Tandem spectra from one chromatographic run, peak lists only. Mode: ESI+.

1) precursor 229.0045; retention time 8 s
83.022:6 141.959:9 158.988:100 163.940:8 168.972:9 181.951:6 183.000:5 186.982:19 201.010:61 202.010:5

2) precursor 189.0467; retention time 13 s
101.019:4 118.046:6 119.030:33 129.014:7 137.041:18 147.025:100 148.026:9 161.052:19 165.035:27 179.062:10

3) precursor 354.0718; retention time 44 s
114.066:19 178.050:14 197.012:6 208.028:9 226.039:51 244.049:19 252.018:42 270.028:100 294.039:34 312.050:36

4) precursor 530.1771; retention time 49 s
132.044:2 144.081:3 146.060:18 159.092:2 188.070:100 189.074:5 205.097:26

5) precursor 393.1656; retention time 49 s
85.028:3 114.066:17 144.081:3 146.060:19 149.024:3 159.092:3 188.071:100 189.074:6 205.097:25 218.043:8

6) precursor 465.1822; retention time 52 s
98.060:100 114.067:9 122.027:14 127.039:3 146.060:11 164.038:37 188.071:57 191.066:7 205.097:15 261.090:6

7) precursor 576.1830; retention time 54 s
121.028:100 146.060:18 188.071:86 189.074:4 196.060:83 196.097:4 197.064:3 205.097:22

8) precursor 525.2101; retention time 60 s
136.062:10 144.081:3 146.060:23 188.071:100 189.074:5 205.097:35

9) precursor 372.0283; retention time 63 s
121.028:29 180.065:27 206.012:23 224.023:100 230.023:19 242.033:24 248.034:40 266.044:49 287.984:11 330.007:39

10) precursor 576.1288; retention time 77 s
192.033:34 210.044:100 228.054:19 236.023:58 254.033:98 327.101:31 353.081:7 397.071:78 398.074:7 415.081:30

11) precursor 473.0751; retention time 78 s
105.033:12 118.065:47 208.006:46 225.032:18 226.016:11 250.027:13 325.063:100 326.067:8 328.050:11 343.074:18

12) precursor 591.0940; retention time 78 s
105.033:18 118.065:41 282.045:16 310.040:35 325.063:57 327.042:15 328.050:100 340.051:41 341.057:15 343.074:13

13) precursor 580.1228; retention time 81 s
196.026:23 210.044:20 214.037:100 232.047:25 240.016:46 254.033:22 258.026:86 331.095:30 401.064:70 419.074:34

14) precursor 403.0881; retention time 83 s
105.033:40 114.066:3 134.060:6 162.055:6 167.070:12 224.029:100 225.033:5 227.141:19 295.101:7 383.082:8

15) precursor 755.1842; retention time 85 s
192.033:25 210.044:62 228.055:16 236.023:50 254.033:97 327.101:32 345.114:5 397.071:100 398.076:7 415.080:48

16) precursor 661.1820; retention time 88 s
116.002:7 134.013:7 160.028:8 206.049:15 259.075:100 260.056:9 277.085:69 321.074:10 438.136:10 482.123:36

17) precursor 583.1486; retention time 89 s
157.990:11 208.005:13 232.042:17 234.021:100 273.032:17 274.040:38 275.047:56 293.058:63 307.037:49 319.037:27

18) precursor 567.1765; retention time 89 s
116.002:9 142.018:8 160.028:15 192.033:11 206.049:12 259.075:100 277.086:79 303.070:18 344.128:19 567.178:7

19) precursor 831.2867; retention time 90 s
142.017:6 160.028:10 192.033:9 206.049:9 259.075:100 277.085:78 344.128:18 479.197:7 523.186:5 567.176:21

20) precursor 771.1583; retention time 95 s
157.990:11 232.043:19 234.021:100 273.031:14 274.040:44 275.047:70 293.058:86 307.037:69 319.037:32 361.082:11

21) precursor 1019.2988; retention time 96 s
206.049:11 259.075:100 260.058:6 260.079:5 277.085:74 321.076:9 344.128:16 479.195:5 491.083:7 567.176:33

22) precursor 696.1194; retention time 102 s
130.050:6 206.049:16 259.075:100 260.059:13 277.085:83 287.099:66 321.076:50 339.087:19 491.079:58 509.090:13

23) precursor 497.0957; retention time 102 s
123.053:8 232.985:9 270.072:11 287.100:100 288.103:6 309.081:15

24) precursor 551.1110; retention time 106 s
206.049:13 259.075:50 262.990:8 277.085:36 287.100:100 305.010:34 321.076:26 323.023:12 339.086:8 491.080:9

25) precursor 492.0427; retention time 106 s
61.040:19 181.017:14 199.028:31 241.049:18 244.979:17 262.989:54 287.000:22 287.099:13 305.011:100 323.022:39

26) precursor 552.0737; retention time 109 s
61.040:13 86.096:9 199.028:17 241.049:11 259.075:10 262.990:36 287.001:20 287.101:8 305.011:100 323.022:42

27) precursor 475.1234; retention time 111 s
147.044:44 175.078:22 239.059:26 257.069:100 275.081:41 299.079:38 327.074:44 355.069:27 415.091:64 433.100:44

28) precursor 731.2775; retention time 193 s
209.115:100 227.096:60 245.106:33 269.106:20 281.105:22 297.100:42 325.095:17 369.152:24 385.148:13 403.127:95

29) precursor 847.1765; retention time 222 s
229.085:5 285.043:16 303.053:100 321.064:25 327.052:8 345.063:12 383.045:6 401.055:8 495.111:20 513.123:12

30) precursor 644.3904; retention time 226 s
168.102:14 176.071:100 177.074:5 180.102:52 181.105:3 293.186:13 305.185:5 352.103:11 409.285:15 644.389:3

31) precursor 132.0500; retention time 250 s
56.965:22 61.040:19 68.008:25 77.013:100 86.018:38 86.096:14 88.004:5 88.023:8 89.023:5 100.029:7

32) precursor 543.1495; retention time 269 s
114.066:5 263.095:11 281.105:100 299.116:50 323.127:24 325.094:14 325.167:6 343.106:21 367.110:17 385.126:10

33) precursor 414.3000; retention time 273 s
76.039:90 81.070:38 147.117:38 158.081:38 201.164:43 215.179:35 321.257:47 339.268:56 342.251:46 414.297:100

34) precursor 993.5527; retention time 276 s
61.040:100 141.018:15 145.101:4 255.210:53 273.221:54 274.224:4 291.231:12 335.221:4 351.264:5 431.243:12

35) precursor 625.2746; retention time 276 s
98.987:29 116.997:51 135.008:42 187.003:45 190.998:95 205.013:54 209.008:26 233.008:100 435.208:13 583.251:42

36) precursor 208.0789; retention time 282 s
84.960:100 102.970:20 120.981:9 125.986:12 143.997:41 149.060:4 162.007:4 167.056:5 208.079:21

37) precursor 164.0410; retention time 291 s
56.965:7 84.960:14 100.024:7 105.034:20 135.008:8 139.030:7 139.982:9 140.030:12 141.025:100 164.041:38

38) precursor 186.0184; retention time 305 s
84.960:100 98.987:18 102.970:27 116.997:27 119.997:9 120.981:13 126.091:19 135.008:45 144.992:12 163.003:56

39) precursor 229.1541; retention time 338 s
70.065:39 105.033:47 119.975:9 147.025:14 151.039:100 158.988:29 163.002:29 163.965:8 201.009:10 229.157:58

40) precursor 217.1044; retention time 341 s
74.931:4 98.986:24 116.997:22 134.964:5 135.008:31 152.974:43 153.937:14 170.984:34 176.972:10 217.104:100

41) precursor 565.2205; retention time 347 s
131.974:23 132.969:12 149.985:4 173.971:6 174.980:100 186.981:30 192.991:31 202.975:19 248.981:5 290.991:15

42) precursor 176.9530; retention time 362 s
56.965:10 58.066:3 95.049:4 97.991:5 105.033:100 114.091:3 116.002:4 119.049:7 132.970:8 155.975:7

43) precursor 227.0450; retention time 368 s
84.960:41 98.986:10 102.970:10 116.997:14 117.980:8 135.008:14 144.992:26 161.970:9 163.003:100 181.013:14

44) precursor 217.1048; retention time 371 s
74.931:6 98.987:23 116.997:34 134.963:10 135.008:37 151.940:11 152.974:76 153.937:29 170.985:55 217.105:100

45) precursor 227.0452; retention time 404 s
84.960:46 98.987:13 102.970:11 116.997:15 117.980:20 135.008:16 144.992:28 161.970:25 163.003:100 181.013:12

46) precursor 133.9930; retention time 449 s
89.002:32 90.001:100 91.001:29 98.007:22 99.006:77 100.006:28 101.011:17 117.960:14 119.957:26 121.957:8

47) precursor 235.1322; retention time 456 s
91.964:9 116.997:5 135.007:8 152.936:23 152.974:13 170.946:100 170.984:13 177.030:12 188.957:15 193.962:12

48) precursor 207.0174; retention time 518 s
115.964:100 116.972:4 133.975:43 138.981:5 148.087:7 156.991:9 165.114:11 165.991:8 166.097:4 184.001:16

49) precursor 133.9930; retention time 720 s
79.009:59 88.015:21 89.002:36 90.001:100 91.000:34 98.007:24 99.006:75 100.006:26 101.011:16 119.957:27

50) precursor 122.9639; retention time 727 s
56.965:30 70.013:15 79.018:100 88.023:49

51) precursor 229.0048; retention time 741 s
105.033:10 128.950:19 141.959:10 146.961:14 151.039:19 158.988:100 163.940:32 181.951:30 186.983:18 201.010:50

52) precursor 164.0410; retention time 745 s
84.960:65 98.987:11 102.970:20 116.966:11 116.997:18 118.968:11 135.008:30 139.982:21 141.025:100 164.041:35

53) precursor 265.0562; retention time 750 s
84.960:15 116.997:6 144.992:29 163.003:100 177.967:28 181.013:13 191.995:6 195.977:11 205.025:13 210.005:14

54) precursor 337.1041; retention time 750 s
160.964:12 178.975:17 224.902:45 249.897:14 252.897:18 266.923:11 267.908:12 295.903:15 320.898:10 337.104:100

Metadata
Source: Homo sapiens
Mass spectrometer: Q Exactive
Study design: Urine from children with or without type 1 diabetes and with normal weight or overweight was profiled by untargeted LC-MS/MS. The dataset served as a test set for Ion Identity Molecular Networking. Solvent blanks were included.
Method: C18 RP-UHPLC, positive mode, Q Exactive
Material: urine
Title: IIN - Seed Urine Data
Keywords: Urine, Diabetes, Human
MassIVE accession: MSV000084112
